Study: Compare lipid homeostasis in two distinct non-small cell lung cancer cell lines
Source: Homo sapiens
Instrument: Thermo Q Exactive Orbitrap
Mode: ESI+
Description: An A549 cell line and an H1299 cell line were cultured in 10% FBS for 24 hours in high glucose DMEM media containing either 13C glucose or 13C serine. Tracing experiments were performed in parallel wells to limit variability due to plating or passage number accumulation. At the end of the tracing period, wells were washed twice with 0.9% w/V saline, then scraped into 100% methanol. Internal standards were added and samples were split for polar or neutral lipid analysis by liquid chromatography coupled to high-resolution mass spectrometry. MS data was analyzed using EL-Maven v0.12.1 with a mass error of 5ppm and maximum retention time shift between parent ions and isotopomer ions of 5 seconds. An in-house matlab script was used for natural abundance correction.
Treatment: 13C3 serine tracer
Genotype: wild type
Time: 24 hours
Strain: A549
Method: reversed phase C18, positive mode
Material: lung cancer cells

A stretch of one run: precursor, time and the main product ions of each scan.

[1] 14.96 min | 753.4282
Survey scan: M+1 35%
**VERY STRONG [over 60%]** 69.5396 85.6025 92.3463 93.5772 103.2642 117.4003 148.4521 195.6365 272.6953 342.1760

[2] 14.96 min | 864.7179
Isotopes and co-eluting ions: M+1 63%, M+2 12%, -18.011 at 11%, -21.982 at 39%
**VERY STRONG [over 60%]** 864.7103
**MEDIUM [5 to 25%]** 95.0851 506.0304 509.7301 535.4367 708.9971

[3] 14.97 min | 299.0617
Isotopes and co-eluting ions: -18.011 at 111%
**VERY STRONG [over 60%]** 285.0275
**STRONG [25 to 60%]** 283.0479
**MEDIUM [5 to 25%]** 62.9820 73.0466 91.0572 91.9208 189.1270 227.0390 267.0211 268.9961 299.0616

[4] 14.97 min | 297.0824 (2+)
**VERY STRONG [over 60%]** 299.0610
**MEDIUM [5 to 25%]** 281.0504 283.0298
**WEAK [up to 5%]** 91.0571 225.0426 266.9980

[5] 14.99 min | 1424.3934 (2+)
**VERY STRONG [over 60%]** 239.0944 299.0607 359.0272
**STRONG [25 to 60%]** 167.0552 225.0430 285.0097 355.0679
**MEDIUM [5 to 25%]** 118.2335 149.0450 198.4489 213.3014 215.4057 222.1565 283.0280 300.7287 344.9764 356.7570 415.0346 417.0538 429.0875 483.1223 580.5145 688.6487 696.6572 903.0792 903.8392 931.1472

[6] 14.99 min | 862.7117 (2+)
**VERY STRONG [over 60%]** 862.7119
**MEDIUM [5 to 25%]** 64.4671 72.4980 78.9932 95.0855 103.4028 120.0815 121.1327 132.2964 142.3932 198.4123 230.4224 230.5246 251.4385 338.6657 350.8188 540.6346 552.9040

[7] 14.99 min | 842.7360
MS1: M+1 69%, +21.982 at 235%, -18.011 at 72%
**VERY STRONG [over 60%]** 266.2747
**MEDIUM [5 to 25%]** 61.0781 83.0853 174.9963 184.0736 253.2730 265.2717 284.2864 294.3057 365.7138 514.4470 532.6080 606.6600 662.6680

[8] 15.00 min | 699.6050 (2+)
**VERY STRONG [over 60%]** 171.0138
**STRONG [25 to 60%]** 331.2599 391.3045 699.5952
**MEDIUM [5 to 25%]** 53.8813 55.6099 58.2427 68.1527 71.1873 81.0698 91.9898 105.0701 105.3084 137.2977 147.9289 155.0186 169.0354 215.0872 356.2430 356.2885 384.3257 433.4894 657.6034 697.7787

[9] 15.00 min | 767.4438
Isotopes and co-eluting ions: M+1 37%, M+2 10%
**VERY STRONG [over 60%]** 69.0698 89.0144 95.0853 109.1012 120.0601 183.8676 260.7234 304.1818 332.0622 397.1508

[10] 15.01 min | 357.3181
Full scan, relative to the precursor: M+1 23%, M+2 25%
**VERY STRONG [over 60%]** 95.0158
**MEDIUM [5 to 25%]** 75.0261 77.0051 91.9983 93.0365 105.0366 209.0780
**WEAK [up to 5%]** 61.0105 79.0208 137.0563 197.0773 255.2315 296.8605

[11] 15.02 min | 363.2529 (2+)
**VERY STRONG [over 60%]** 57.0701 149.0231
**WEAK [up to 5%]** 99.1165 167.0336

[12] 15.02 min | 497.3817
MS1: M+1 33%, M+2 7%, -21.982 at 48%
**VERY STRONG [over 60%]** 497.3796
**STRONG [25 to 60%]** 181.7988 192.2433 300.1409 330.7654

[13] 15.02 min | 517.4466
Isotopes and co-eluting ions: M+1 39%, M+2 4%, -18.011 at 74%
**VERY STRONG [over 60%]** 91.9986 102.9454 171.0136 181.0838 272.7355 366.3593

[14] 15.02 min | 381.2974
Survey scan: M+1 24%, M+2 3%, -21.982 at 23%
**VERY STRONG [over 60%]** 381.2946
**MEDIUM [5 to 25%]** 55.9794 87.9879

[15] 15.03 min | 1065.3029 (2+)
**VERY STRONG [over 60%]** 285.0089 299.0614 355.0686 359.0273
**STRONG [25 to 60%]** 356.0698 360.0273
**MEDIUM [5 to 25%]** 167.0550 223.0628 225.0421 226.0419 227.0211 266.9999 268.9778 286.0083 287.0074 300.0618 301.0593 344.9742 356.1300 356.3491 357.0676 361.0253 371.0984 429.0875 480.1906 502.0167 548.5682 554.2983

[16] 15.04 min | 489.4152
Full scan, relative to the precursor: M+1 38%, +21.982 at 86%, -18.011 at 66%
**VERY STRONG [over 60%]** 56.8489 58.0333 64.6195 65.6702 72.1348 87.1503 93.4145 130.2272 247.6362 356.3371 483.5952

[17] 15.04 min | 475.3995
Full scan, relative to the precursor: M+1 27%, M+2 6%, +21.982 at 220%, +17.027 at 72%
**VERY STRONG [over 60%]** 64.9775 171.0138
**STRONG [25 to 60%]** 143.8420 159.8018 182.9436 237.8325 347.1929 357.1472

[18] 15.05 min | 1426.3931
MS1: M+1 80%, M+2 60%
**VERY STRONG [over 60%]** 225.0428 239.0945 299.0612 359.0276
**STRONG [25 to 60%]** 149.0448 167.0552 285.0085 300.0612 355.0689
**MEDIUM [5 to 25%]** 221.0836 226.0428 227.0216 240.0943 241.0913 281.0499 283.0296 286.0088 287.0057 301.0589 344.9765 356.0694 357.0650 360.0293 361.0241 415.0371 418.9949 429.0877 430.0883

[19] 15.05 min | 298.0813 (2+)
**VERY STRONG [over 60%]** 300.0618
**MEDIUM [5 to 25%]** 282.0512 284.0300
**WEAK [up to 5%]** 91.0573 267.9982

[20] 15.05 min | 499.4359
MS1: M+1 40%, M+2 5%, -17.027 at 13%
**VERY STRONG [over 60%]** 171.0137
**MEDIUM [5 to 25%]** 153.0032 155.0189 223.1177 239.1125 391.3055 475.3997
**WEAK [up to 5%]** 137.0087 221.1006 483.9202

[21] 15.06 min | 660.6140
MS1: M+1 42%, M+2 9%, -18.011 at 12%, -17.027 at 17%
**VERY STRONG [over 60%]** 171.0138
**STRONG [25 to 60%]** 391.3037
**MEDIUM [5 to 25%]** 153.0030 155.0191 484.9315 643.5908
**WEAK [up to 5%]** 52.9683 81.0265 95.9544 120.0004 136.1134 264.2681 326.9281 356.0143 436.8472 610.4061

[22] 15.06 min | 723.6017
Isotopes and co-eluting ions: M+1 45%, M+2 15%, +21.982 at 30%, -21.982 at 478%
**VERY STRONG [over 60%]** 723.6006
**MEDIUM [5 to 25%]** 60.9604 119.9257 298.9110 305.9431 317.2881 421.1841 483.3153

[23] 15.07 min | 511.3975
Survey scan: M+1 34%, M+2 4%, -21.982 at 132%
**VERY STRONG [over 60%]** 63.9270 116.0930 254.7445 444.1794

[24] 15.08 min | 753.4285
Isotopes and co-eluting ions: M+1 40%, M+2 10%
**VERY STRONG [over 60%]** 91.9917 230.2149 383.4233 638.6495 716.2830 727.2115
**STRONG [25 to 60%]** 53.9215 64.9546 89.0589 97.1019 214.9587 235.1118 298.3234 375.8018 737.3387

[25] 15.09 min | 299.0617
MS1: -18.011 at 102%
**VERY STRONG [over 60%]** 285.0280
**STRONG [25 to 60%]** 283.0479 299.0618
**MEDIUM [5 to 25%]** 91.0572 121.0625 135.0025 227.0395 267.0161 268.9958

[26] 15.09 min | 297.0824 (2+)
**VERY STRONG [over 60%]** 299.0609
**MEDIUM [5 to 25%]** 281.0503 283.0298
**WEAK [up to 5%]** 91.0572 225.0426 266.9987

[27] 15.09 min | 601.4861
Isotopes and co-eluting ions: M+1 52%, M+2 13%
**VERY STRONG [over 60%]** 229.0013
**STRONG [25 to 60%]** 213.0064 214.9855 601.4843
**MEDIUM [5 to 25%]** 71.0853 91.9983 93.9795 197.0114 214.8715 214.9571 232.9976 247.0111 259.1221 267.0910 281.1051 449.9036

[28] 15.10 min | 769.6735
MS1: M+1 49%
**VERY STRONG [over 60%]** 214.9851 229.0011
**STRONG [25 to 60%]** 197.0116 213.0067 247.0111 494.7291 690.0103 695.8115 769.6646
**MEDIUM [5 to 25%]** 81.0269 101.9534 232.9969 341.0141

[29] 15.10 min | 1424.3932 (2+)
**VERY STRONG [over 60%]** 225.0421 239.0942 299.0609 359.0275
**STRONG [25 to 60%]** 167.0551 285.0090 355.0688
**MEDIUM [5 to 25%]** 149.0448 221.0841 227.0216 281.0502 283.0309 342.9969 344.9744 415.0374 418.9922 429.0880
**WEAK [up to 5%]** 152.7705 174.7818 177.2241 207.0011 215.4584 268.9771

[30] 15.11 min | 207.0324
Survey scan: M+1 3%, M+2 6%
**VERY STRONG [over 60%]** 60.0556 64.9775 91.9910 100.0506 207.0322
**STRONG [25 to 60%]** 106.1418 120.8687 161.0977

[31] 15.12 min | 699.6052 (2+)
**VERY STRONG [over 60%]** 171.0138 699.6028
**STRONG [25 to 60%]** 155.0185 169.0356 185.0289 186.7081 331.2607 384.3221 391.3065 696.2691 696.7978
**MEDIUM [5 to 25%]** 53.7479 60.3489 60.3819 73.9515

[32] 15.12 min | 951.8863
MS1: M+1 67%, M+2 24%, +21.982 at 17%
**VERY STRONG [over 60%]** 386.3415
**STRONG [25 to 60%]** 105.0698 384.3248
**MEDIUM [5 to 25%]** 69.9306 78.0862 103.0680 322.0972 377.9859 403.3720 465.9004 485.8244 554.0877 594.2033 633.1373

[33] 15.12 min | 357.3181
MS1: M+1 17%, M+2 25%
**VERY STRONG [over 60%]** 95.0158
**MEDIUM [5 to 25%]** 61.0104 77.0051 79.0210 91.9915 105.0366
**WEAK [up to 5%]** 55.0420 67.0886 75.0261 79.9562 93.0367 103.0574 112.9347 117.0728 123.0412 131.0884 209.0785 299.3749 354.9158

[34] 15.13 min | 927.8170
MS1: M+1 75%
**VERY STRONG [over 60%]** 483.7022 580.5355 590.4311
**STRONG [25 to 60%]** 68.0396 95.0850 104.0746 327.2273 471.8701 696.4057

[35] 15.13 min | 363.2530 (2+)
**VERY STRONG [over 60%]** 57.0701 149.0231
**WEAK [up to 5%]** 91.9904 99.1167

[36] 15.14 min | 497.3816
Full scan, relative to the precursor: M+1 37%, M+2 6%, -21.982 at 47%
**VERY STRONG [over 60%]** 91.9981 497.3766
**STRONG [25 to 60%]** 377.2919
**MEDIUM [5 to 25%]** 55.9238

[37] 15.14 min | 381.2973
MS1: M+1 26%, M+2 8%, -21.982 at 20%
**VERY STRONG [over 60%]** 381.2934
**MEDIUM [5 to 25%]** 57.0698 127.9036 325.2946

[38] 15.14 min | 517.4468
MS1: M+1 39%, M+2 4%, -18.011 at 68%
**VERY STRONG [over 60%]** 57.0701 66.9466 117.9427 247.0211 310.3662 447.3602

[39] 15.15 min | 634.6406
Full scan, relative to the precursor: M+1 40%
**VERY STRONG [over 60%]** 266.2747
**MEDIUM [5 to 25%]** 253.2711 265.2720 284.2859
**WEAK [up to 5%]** 73.0353 88.9779 264.2681 307.0536 401.4221 426.7652 522.3315

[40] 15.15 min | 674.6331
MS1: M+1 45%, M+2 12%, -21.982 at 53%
**VERY STRONG [over 60%]** 674.6309
**MEDIUM [5 to 25%]** 64.9925 68.1289 70.3137 73.8190 140.8858 176.7217 215.4923

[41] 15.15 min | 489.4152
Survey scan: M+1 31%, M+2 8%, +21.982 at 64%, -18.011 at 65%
**VERY STRONG [over 60%]** 51.9318 53.9099 175.0952 214.8595

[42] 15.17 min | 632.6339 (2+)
**VERY STRONG [over 60%]** 264.2681
**MEDIUM [5 to 25%]** 252.2687 282.2793
**WEAK [up to 5%]** 55.1913 61.0444 67.0540 73.5055 81.9746 82.0651 91.9909 105.2635 187.0815 206.3361 441.5143

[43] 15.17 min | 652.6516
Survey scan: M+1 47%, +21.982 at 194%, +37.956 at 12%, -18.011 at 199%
**VERY STRONG [over 60%]** 266.2749
**MEDIUM [5 to 25%]** 253.2707 265.2711 284.2872
**WEAK [up to 5%]** 99.8520 120.9131 264.2679 267.1743 570.2065

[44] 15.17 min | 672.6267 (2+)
**VERY STRONG [over 60%]** 672.6265
**MEDIUM [5 to 25%]** 53.8982 57.7056 62.8077 66.9104 67.0542 68.2120 70.9853 77.6008 82.3943 103.2207 110.8979 311.2944

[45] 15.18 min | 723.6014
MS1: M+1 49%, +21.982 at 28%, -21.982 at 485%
**VERY STRONG [over 60%]** 723.5978
**MEDIUM [5 to 25%]** 70.9228 74.9458 86.0435 129.0611 173.2061 225.0443 307.8373 445.6723 534.7599 567.4763

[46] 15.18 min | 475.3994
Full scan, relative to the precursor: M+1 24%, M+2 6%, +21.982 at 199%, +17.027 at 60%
**VERY STRONG [over 60%]** 171.0141
**STRONG [25 to 60%]** 64.9774 89.0287 120.9986 130.9173 143.9171 162.0719 208.2527 272.6989 298.1203 298.8967 355.2433 387.9979
**MEDIUM [5 to 25%]** 164.9682

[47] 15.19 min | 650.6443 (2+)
**VERY STRONG [over 60%]** 264.2679
**MEDIUM [5 to 25%]** 252.2681 282.2792

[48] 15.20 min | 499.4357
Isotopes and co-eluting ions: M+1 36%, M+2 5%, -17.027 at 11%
**VERY STRONG [over 60%]** 171.0137
**MEDIUM [5 to 25%]** 153.0034 155.0189 223.1176 239.1120 391.3037 475.3976
**WEAK [up to 5%]** 128.0998 133.1661 137.0079 172.0196 189.1511 214.9378 272.0773 492.1558

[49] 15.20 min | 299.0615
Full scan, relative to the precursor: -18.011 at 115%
**VERY STRONG [over 60%]** 285.0275
**STRONG [25 to 60%]** 283.0488 299.0609
**MEDIUM [5 to 25%]** 62.9819 91.0573 135.0027 149.8657 187.0380 227.0400 268.9958

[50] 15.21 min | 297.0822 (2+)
**VERY STRONG [over 60%]** 299.0610
**MEDIUM [5 to 25%]** 281.0503 283.0299
**WEAK [up to 5%]** 73.0467 91.0571 225.0424 266.9983

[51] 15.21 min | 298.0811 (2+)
**VERY STRONG [over 60%]** 300.0617
**MEDIUM [5 to 25%]** 282.0506 284.0306
**WEAK [up to 5%]** 91.0572 267.9983
